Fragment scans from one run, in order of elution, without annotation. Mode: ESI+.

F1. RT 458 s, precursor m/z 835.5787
835.5787:100 833.8934:1 833.2139:1 814.2108:1 813.8868:1 810.2154:2 809.8801:6 809.5477:10 809.2142:10 808.8765:4 808.0649:2 807.5618:12 807.0602:29 806.5575:39 800.5572:1 794.5334:1 794.2080:1 780.5233:2 780.1941:1 779.8602:2 776.1879:2 775.8611:3 775.5214:4 775.1893:5 774.8558:5 766.5526:1 760.5118:1 686.4391:2 685.4352:4 186.9720:1 157.0950:1

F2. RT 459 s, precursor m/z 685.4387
685.4372:100 683.4629:1 683.1221:1 682.7829:2 682.6967:1 682.4455:1 668.1262:1 663.4435:1 663.1146:1 662.7805:1 660.0789:1 658.7705:1 658.4500:2 658.1089:2 657.4300:1 648.3608:1 647.3631:3 630.0895:1 629.7599:2 629.4238:5 629.0911:11 628.7563:11 628.4152:2 628.0907:1 609.7438:1 609.4131:1 520.2551:2 519.2585:3 228.9642:1 186.9707:2 184.8648:1 104.9571:1

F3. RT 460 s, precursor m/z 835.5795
835.5799:100 833.8901:1 833.5534:1 833.2130:1 813.8912:1 813.5541:1 810.2122:1 809.8812:3 809.5472:6 809.2142:8 808.8813:3 808.0778:1 807.5637:7 807.0602:17 806.5590:26 801.0638:1 800.5540:1 794.5480:1 789.5353:1 780.5292:1 780.1940:2 779.8640:2 779.5209:1 776.1961:1 775.8611:2 775.5261:3 775.1878:3 774.8547:3 760.5170:1 760.1778:1 687.4464:1 686.4406:1 685.4377:2 215.1423:1 177.0922:1 157.0945:1

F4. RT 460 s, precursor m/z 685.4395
685.4378:100 683.4482:1 683.1227:2 682.9183:1 682.8076:1 682.7798:1 682.4445:2 682.1987:1 682.1203:2 663.4401:1 663.1147:2 662.7770:1 660.0861:1 659.1180:1 658.7789:1 658.4519:1 658.1084:1 657.4414:1 648.3732:1 647.3609:5 643.7729:1 629.7617:3 629.4311:7 629.0919:12 628.7575:13 628.4159:2 628.0863:2 520.2647:1 519.2556:4 268.9831:1 228.9634:1 186.9727:1 184.8641:1 172.9539:1 104.9560:1

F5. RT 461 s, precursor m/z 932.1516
932.1503:100 930.6406:12 911.6210:1 911.2853:1 907.6115:1 907.2824:1 906.9473:2 906.6111:2 906.2784:2 903.6385:1 903.1308:2 902.6309:2 895.6201:1 895.1070:1 894.6106:1 891.9330:1 878.2601:1 877.9305:1 877.5938:2 877.2588:3 876.9257:2 872.9265:1 872.5865:2 872.2531:1 857.9117:1 857.5810:1 843.5640:1 843.2348:1 836.0834:1 835.5787:1 809.2167:1 807.5634:1 807.0588:2 806.5565:2 175.1061:1 117.0575:1

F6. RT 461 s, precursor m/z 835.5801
835.5800:100 833.8983:1 833.5508:1 833.2169:1 814.5508:1 814.2241:1 813.8831:1 813.5519:1 810.2155:1 809.8832:3 809.5477:5 809.2126:7 808.8813:2 808.0645:1 807.5633:4 807.0615:10 806.5595:15 795.5390:1 794.5375:1 794.2056:1 780.5241:1 780.1955:2 779.8557:2 779.5219:2 775.8546:1 775.5244:2 775.1883:2 774.8568:2 760.5146:1 686.4431:1 685.4363:2 206.1170:1 157.0943:2

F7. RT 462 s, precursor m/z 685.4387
685.4371:100 683.4561:2 683.1283:1 682.7858:1 682.4578:2 682.1221:1 663.4476:1 663.1204:3 658.7822:1 658.4415:1 657.7758:1 657.4374:1 648.3694:3 647.3625:8 643.7695:1 630.0979:2 629.7613:4 629.4258:6 629.0920:16 628.7584:15 628.4229:1 628.0908:1 520.2667:2 519.2573:3 268.9824:1 254.9629:1 214.9466:1 186.9703:2 184.8645:1 104.9566:2

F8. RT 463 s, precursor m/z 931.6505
931.6493:100 911.6277:1 907.2789:1 906.9443:1 906.6152:1 906.2789:1 903.1238:1 902.6284:1 895.1187:1 894.6108:1 878.2577:1 877.9341:1 877.5950:2 877.2595:3 876.9266:2 872.9164:1 872.5918:1 872.2597:1 858.5864:1 851.5951:1 843.5787:1 843.2421:1 842.8964:1 837.0879:1 836.5814:2 836.0837:1 835.5786:1 809.2126:1 808.8848:1 807.5676:1 807.0632:1 806.5573:1 447.2869:1 186.0988:1 175.1068:1 117.0568:1

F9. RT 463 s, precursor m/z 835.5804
835.5793:100 833.8931:1 833.5513:1 833.2303:1 814.5550:1 814.2219:1 813.8822:1 813.5514:1 810.2134:1 809.8864:1 809.5482:3 809.2155:4 808.8805:2 808.0615:1 807.5591:2 807.0623:4 806.5599:7 794.5378:1 794.1991:1 785.1937:1 780.5328:1 780.1950:1 779.8605:2 779.5305:2 775.5245:1 775.1885:1 774.8528:1 686.4390:1 685.4391:2 157.0942:2

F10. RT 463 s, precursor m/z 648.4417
648.4404:100 646.7498:1 645.4189:1 645.1125:1 644.7729:1 630.4312:1 630.0970:2 629.7615:6 629.4275:13 629.0931:22 628.7591:28 628.4255:2 628.0858:3 608.4221:1 447.2860:1 389.2427:1 268.9775:1 254.9618:1 228.9626:1 186.9705:1 175.1068:1 172.9545:1 117.0572:1 104.9562:1

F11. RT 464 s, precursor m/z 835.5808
835.5802:100 833.8890:1 833.5578:1 814.5539:1 814.2160:1 813.8851:1 813.5474:1 810.2133:1 809.8837:1 809.5516:3 809.2151:3 808.8835:1 807.5622:1 807.0620:1 806.5618:2 794.5366:1 794.2077:1 780.2018:1 779.8590:2 779.5267:1 775.1879:1 774.8516:1 686.4398:1 685.4351:1 215.1426:1 157.0948:2

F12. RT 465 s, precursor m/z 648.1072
648.1067:100 644.7698:1 630.0997:1 629.7607:4 629.4277:12 629.0938:18 628.7587:18 628.4214:3 628.0854:1 621.4205:1 608.4221:2 505.3344:1 467.2995:1 447.2888:1 371.2324:1 186.9694:1 175.1090:1 172.9537:1 117.0559:1 104.9551:1

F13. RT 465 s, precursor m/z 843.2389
843.2375:100 841.0793:2 840.8226:3 840.5905:3 840.5342:2 840.3293:4 840.0831:2 823.8853:2 814.2167:2 813.8895:3 813.5566:3 808.0633:3 807.5605:10 807.0569:18 806.5601:21 795.5509:2 795.2075:3 794.8763:9 794.5401:15 794.2036:10 790.1947:2 789.8675:2 789.5372:2 785.8680:3 785.5262:4 785.1920:4 784.8613:6 780.5592:3 780.1951:5 779.8594:5 779.5309:4 761.1796:3 760.8495:2 685.4316:2 648.7717:2 629.0897:2

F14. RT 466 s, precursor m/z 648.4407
648.4402:100 646.7635:1 644.7698:1 629.7598:2 629.4297:7 629.0930:14 628.7594:14 628.4195:1 628.0867:1 621.4196:1 608.4211:2 525.3520:1 447.2861:1 351.2118:1 186.9701:1 186.1000:1 184.8623:1 117.0582:1

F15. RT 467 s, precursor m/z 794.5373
794.5366:100 792.7366:3 792.5618:2 792.5057:2 791.1768:2 781.5335:2 775.1862:2 774.8546:3 773.7734:2 771.1849:2 770.8538:5 770.5205:6 770.1848:4 765.5162:2 765.1844:2 764.8436:2 748.2407:2 747.9941:2 747.7422:4 747.4962:2 746.5051:3 746.1754:2 745.8422:2 745.5005:4 741.8397:2 741.5056:2 740.8381:4 736.1630:2 735.4989:3 711.4769:3 648.4379:2 647.3678:2 629.0927:3 628.7642:3 228.9621:2 186.9692:2

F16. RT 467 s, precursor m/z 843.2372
843.2375:100 840.8304:2 840.5798:6 840.3362:4 840.0784:5 819.5545:2 819.2164:4 818.8727:2 814.5441:3 814.2160:4 813.8881:7 813.5532:5 807.5511:6 807.0606:6 806.5579:9 798.7841:2 795.5457:2 795.2050:6 794.8802:8 794.5361:14 794.2037:11 789.8681:2 789.5317:2 786.1924:2 785.5197:4 785.1882:7 784.8580:3 781.2031:2 780.8631:2 780.5558:6 780.1976:6 779.8631:8 779.5259:7 760.8404:3 711.4793:2 685.4402:3

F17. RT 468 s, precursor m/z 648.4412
648.4405:100 646.7640:1 630.0930:1 629.7627:2 629.4265:5 629.0928:8 628.7572:12 608.4237:2 447.2839:1

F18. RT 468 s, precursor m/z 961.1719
961.1705:100 959.6596:15 940.9744:1 940.6277:1 940.2997:2 933.1526:3 932.6505:12 932.1489:23 931.6511:27 931.1435:1 930.6360:2 924.1313:2 911.9412:1 911.6121:2 911.2918:3 910.9481:3 906.9428:1 906.6129:1 906.2817:1 896.9352:1 896.6049:2 878.2623:1 877.9220:2 877.5868:3 877.2583:4 876.9241:3 864.5983:1 843.9068:2 843.5696:2 843.2424:3 837.0814:2 836.5818:4 836.0777:8 835.5787:8 828.5700:1 175.1091:1

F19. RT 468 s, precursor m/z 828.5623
828.5621:100 826.5665:3 826.3283:3 826.0744:5 825.8188:6 825.5683:5 824.8817:3 810.0408:2 809.8813:2 809.7885:2 809.5494:4 809.2136:5 808.8810:4 804.5410:2 799.5399:3 788.0210:2 784.8643:2 784.2673:2 784.0181:2 780.5348:2 780.2021:5 779.8622:8 779.5280:4 775.1964:4 774.8477:3 770.8458:3 770.5197:5 770.1784:3 764.8392:3 745.8414:4 736.9863:2 429.2772:3 254.9635:2 177.0925:3 157.0942:12 99.0434:2

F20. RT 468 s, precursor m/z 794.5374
794.5386:100 793.0289:2 792.9785:2 792.5211:3 791.5259:3 770.8458:4 770.5237:4 770.1805:7 765.5079:4 765.1851:3 764.8510:3 751.4899:3 751.2567:4 751.0039:2 748.2468:3 747.9975:3 747.7464:4 747.4955:3 746.1770:5 745.8422:6 745.5026:4 741.4985:3 741.1649:6 740.8391:5 736.1557:2 731.4893:2 731.1632:4 730.8349:3 711.8089:4 648.7689:2 648.4417:3 647.3677:2 628.7635:3 268.9798:3 228.9664:2 186.9732:2

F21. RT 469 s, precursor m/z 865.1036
865.1030:100 863.5876:11 863.2564:17 862.9186:35 862.5863:35 862.3390:1 862.2518:26 848.2473:1 847.5792:1 844.2465:1 843.9019:3 843.5739:7 843.2380:9 842.9073:8 837.0869:5 836.5865:14 836.0796:38 835.5804:53 830.0725:1 828.2286:1 814.5598:2 814.2134:3 813.8892:4 813.5551:4 809.8773:2 809.5449:4 809.2196:6 808.8796:3 804.5356:2 794.2039:2 781.5673:4 780.5639:8 780.1962:2 779.8598:2 779.5326:1 157.0945:2

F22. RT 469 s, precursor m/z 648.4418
648.4409:100 629.7649:1 629.4288:3 629.0930:5 628.7582:6 609.4214:1 608.4220:2 563.3739:1 117.0570:1

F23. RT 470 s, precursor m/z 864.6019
864.6022:100 863.0415:1 862.9213:25 862.5838:33 862.2512:24 847.8998:1 847.5789:2 844.2365:1 843.9020:2 843.5710:5 843.2382:5 842.9022:4 837.0903:2 836.5869:10 836.0825:23 835.5818:36 830.0814:1 829.5776:1 828.8920:1 828.5635:1 814.5598:1 814.2192:3 813.8800:3 813.5557:4 809.5468:1 809.2106:1 808.8820:2 804.5359:1 794.5364:1 781.5681:3 780.5626:5 780.1993:2 779.8624:1 779.5312:1 206.1181:1 157.0941:2

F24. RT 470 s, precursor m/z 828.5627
828.5618:100 826.8239:2 826.3221:4 826.2761:2 826.0723:6 825.8199:5 825.5651:4 825.5077:2 824.7993:2 809.2244:3 808.8834:3 804.2059:2 803.8604:2 799.5496:4 799.2106:4 798.8692:4 787.7753:3 784.2664:2 780.5297:6 780.2073:6 779.8638:8 779.5319:9 775.1889:4 770.8522:2 770.5118:4 770.1838:5 765.1919:3 764.8447:3 745.8350:2 429.2732:2 228.9623:2 215.1422:3 177.0917:2 157.0946:10 117.0565:2 99.0440:3

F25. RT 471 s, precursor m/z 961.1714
961.1708:100 959.6578:14 940.6342:1 933.1511:1 932.6464:2 932.1517:7 931.6481:9 924.1343:1 923.6364:1 911.6183:2 911.2796:2 910.9452:2 906.6194:1 897.6033:1 897.2686:1 896.9496:1 896.6069:2 896.2667:1 880.6072:1 877.9244:2 877.5936:2 877.2601:2 876.9243:2 865.1028:1 864.5991:1 862.5917:1 847.9031:1 842.9016:1 836.5853:2 836.0778:3 835.5804:4 828.9009:1 828.5587:1 737.5026:1 175.1071:1 117.0572:2

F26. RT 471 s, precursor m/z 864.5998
864.5994:100 862.9173:29 862.5836:34 862.4134:1 862.2504:25 861.5752:1 848.5685:1 848.2357:1 847.9111:1 847.5737:1 843.8995:1 843.5713:3 843.2349:4 842.9051:4 837.0861:2 836.5839:5 836.0812:17 835.5764:25 829.5816:1 825.8124:1 814.5486:2 814.2197:3 813.8879:4 813.5494:3 809.8803:1 809.5443:1 809.2180:1 808.8809:1 804.5380:1 804.2084:1 781.5674:3 780.5613:6 780.1935:1 779.8655:1 779.5273:1 157.0930:2

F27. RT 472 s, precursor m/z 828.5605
828.5610:100 827.0077:2 826.5657:2 826.3270:4 826.0663:3 825.8206:9 825.7585:2 825.5684:5 825.1738:2 813.8795:2 809.2101:3 808.8747:2 804.5374:2 804.2081:2 799.5466:3 799.2159:2 798.8670:3 788.0164:2 787.7700:2 784.5200:2 780.5284:2 780.1976:6 779.8561:5 779.5281:6 775.1869:2 774.8474:2 774.5136:2 770.5100:4 770.1840:7 764.8517:2 762.5049:2 648.4387:2 429.2719:2 186.9696:2 157.0934:10 99.0436:3

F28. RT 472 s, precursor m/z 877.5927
877.5915:100 874.2195:3 855.5913:6 855.3452:6 855.1021:9 854.8406:10 854.5884:5 848.9139:3 848.5767:7 848.2408:7 847.9160:10 847.5718:11 846.5708:3 840.5927:3 837.5867:5 837.0874:16 836.5849:37 836.0789:83 835.5801:98 833.8958:3 829.8893:3 829.5641:4 829.2243:11 828.8945:24 828.5577:24 828.2221:18 819.2219:7 814.8815:3 814.5505:7 814.2157:18 813.8827:21 813.5491:11 794.5345:10 779.5257:3 648.1015:3

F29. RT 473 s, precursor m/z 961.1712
961.1703:100 959.6566:11 933.1571:1 932.6536:2 932.1464:4 931.6461:3 924.6545:1 924.1343:1 923.6287:1 911.9488:2 911.6144:2 911.2787:3 910.9518:2 897.2750:1 896.9357:1 896.6092:2 882.2585:1 881.5960:1 881.1166:1 877.5906:1 877.2543:3 876.9236:1 863.2643:1 862.9120:1 862.5771:1 862.2457:1 836.5742:1 836.0802:1 835.5814:2 828.5480:1 813.8896:1 779.8688:1 233.1534:1 186.0986:1 175.1054:1 117.0582:1

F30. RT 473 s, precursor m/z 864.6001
864.5997:100 862.9185:29 862.5842:35 862.2473:24 861.5909:1 848.2368:1 847.9102:1 847.5820:1 844.2493:1 843.5667:2 843.2306:3 842.9044:2 837.0852:1 836.5814:4 836.0825:9 835.5775:13 833.5714:1 825.5692:1 824.7917:1 814.5501:1 814.2186:2 813.8839:3 813.5482:3 809.2101:1 808.8799:1 804.8755:1 781.5739:2 780.5626:4 780.1895:1 779.8591:1 779.5291:1 157.0942:2 99.0433:1

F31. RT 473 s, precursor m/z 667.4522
667.4512:100 665.4226:1 665.3567:4 664.9463:1 664.7889:1 664.6905:2 664.4445:3 664.1849:4 664.1152:5 663.9323:3 663.7816:3 663.4377:1 649.7792:1 649.4421:3 649.1051:9 648.7740:24 648.4376:33 648.1046:37 647.7640:5 647.4304:4 643.0976:1 642.7571:1 621.4211:1 603.4224:1 520.2532:1 519.2542:4 409.2669:1 389.2389:1 268.9806:1 186.9725:2 184.8633:1 117.0563:1

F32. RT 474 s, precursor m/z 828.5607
828.5591:100 826.5834:2 826.3249:5 826.0704:5 825.8199:5 825.5556:6 825.2645:2 813.5488:2 804.5457:8 804.1907:3 800.2126:2 799.5433:2 799.2026:4 798.8665:3 788.2747:4 787.7659:5 780.5275:3 780.1951:8 779.8602:8 779.5244:7 775.1908:4 774.8594:3 770.8608:2 770.5107:2 770.1691:2 765.8610:2 765.5147:4 765.1882:4 762.5047:2 751.5048:2 685.4293:3 649.1163:3 648.4349:5 268.9777:3 186.9707:2 157.0934:7

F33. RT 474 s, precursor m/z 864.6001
864.6000:100 862.9174:25 862.5829:32 862.3923:1 862.2491:23 848.2466:1 847.9096:1 847.5676:1 843.5767:1 843.2471:1 842.8999:1 836.5806:1 836.0790:4 835.5784:6 833.5634:1 826.0765:1 814.5539:1 814.2195:3 813.8855:4 813.5453:3 809.2161:1 804.8730:1 780.5569:2 648.4372:1 215.1424:1 157.0938:2

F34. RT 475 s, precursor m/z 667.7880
667.7875:100 666.1021:1 665.3615:2 664.4410:1 664.1893:1 664.1179:1 652.6788:1 649.7764:1 649.4366:2 649.1075:8 648.7723:16 648.4394:24 648.2031:1 648.1042:32 647.7690:2 647.4351:2 520.2612:1 519.2566:4 313.1881:1 268.9785:1 254.9662:1 186.9703:2 117.0578:1

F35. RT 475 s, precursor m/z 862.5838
862.5841:100 859.5815:3 859.2181:2 859.1053:6 858.8964:2 858.5970:4 843.2343:4 842.8875:2 833.9063:3 833.2284:3 832.8974:3 814.8878:2 814.5494:5 814.2178:8 813.8827:14 813.5486:11 804.8713:3 804.5449:3 804.2007:4 799.8757:2 799.5377:3 799.2101:4 798.8740:4 781.5641:2 780.5640:3 780.2080:3 779.8630:5 779.5258:4 667.7835:2 648.4366:2 215.1404:2 157.0927:6

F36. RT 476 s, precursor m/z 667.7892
667.7885:100 666.1050:1 665.3561:2 664.4443:1 664.1214:1 652.6845:1 649.7851:1 649.4407:2 649.1104:5 648.7744:14 648.4401:22 648.1058:28 647.7734:1 647.4351:1 520.2550:1 519.2554:2 496.3254:1 447.2875:1 268.9817:1 254.9647:1 233.1544:1 186.9700:1 186.0982:1 104.9569:1

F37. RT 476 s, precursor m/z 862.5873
862.5860:100 861.0638:2 859.6004:6 859.0999:7 858.5994:5 842.8951:3 833.9041:3 833.5589:3 833.2311:5 832.8951:3 826.0727:3 824.2980:2 814.8860:2 814.5516:7 814.2192:9 813.8885:14 813.5486:7 804.8825:3 804.5436:4 804.2119:3 799.8763:3 799.5432:3 799.2075:5 798.8738:3 780.5596:3 779.8545:3 779.5289:5 648.7685:2 607.3953:2 215.1423:2 177.0921:4 157.0941:8

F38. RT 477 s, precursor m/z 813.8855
813.8868:100 811.7512:2 811.5345:2 810.5350:2 810.2112:2 810.0283:3 799.0251:2 794.5404:3 794.1988:5 790.1960:4 789.8637:3 789.5319:5 784.5327:4 784.1930:2 776.7783:2 773.5032:2 773.2601:3 765.8508:2 765.7538:2 765.5152:2 765.1841:3 764.8516:4 760.8482:3 760.5170:4 760.1677:2 759.5009:3 756.1801:2 755.8462:3 755.5065:4 750.9980:2 731.1635:3 667.4572:2 648.7717:5 648.4373:5 648.1151:3 186.9709:3

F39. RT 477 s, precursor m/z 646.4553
643.7675:43 643.4289:100 643.0875:71 608.4122:34 554.8672:33 525.3488:36 496.3253:47 467.3020:43 447.2846:63 438.7814:35 438.2807:70 409.7595:34 389.2422:65 254.9628:37 233.1563:46 186.9702:39 186.0999:63 175.1073:59 117.0571:57

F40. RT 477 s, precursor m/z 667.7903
667.7894:100 666.1126:1 665.3569:1 664.4529:1 664.1265:1 649.4452:2 649.1105:6 648.7755:13 648.4429:21 648.1077:24 647.7757:1 647.4401:1 520.2567:1 519.2599:2 268.9836:1 186.9701:1 117.0575:1 115.0421:1 104.9553:1

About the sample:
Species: Paenibacillus
Mass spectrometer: impact HD
Run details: time: 96 h; material: bacterial culture extract; medium: Nutrient Broth; treatment: no additive
Study: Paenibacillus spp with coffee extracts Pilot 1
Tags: Paenibacillus, Coffee
Accession: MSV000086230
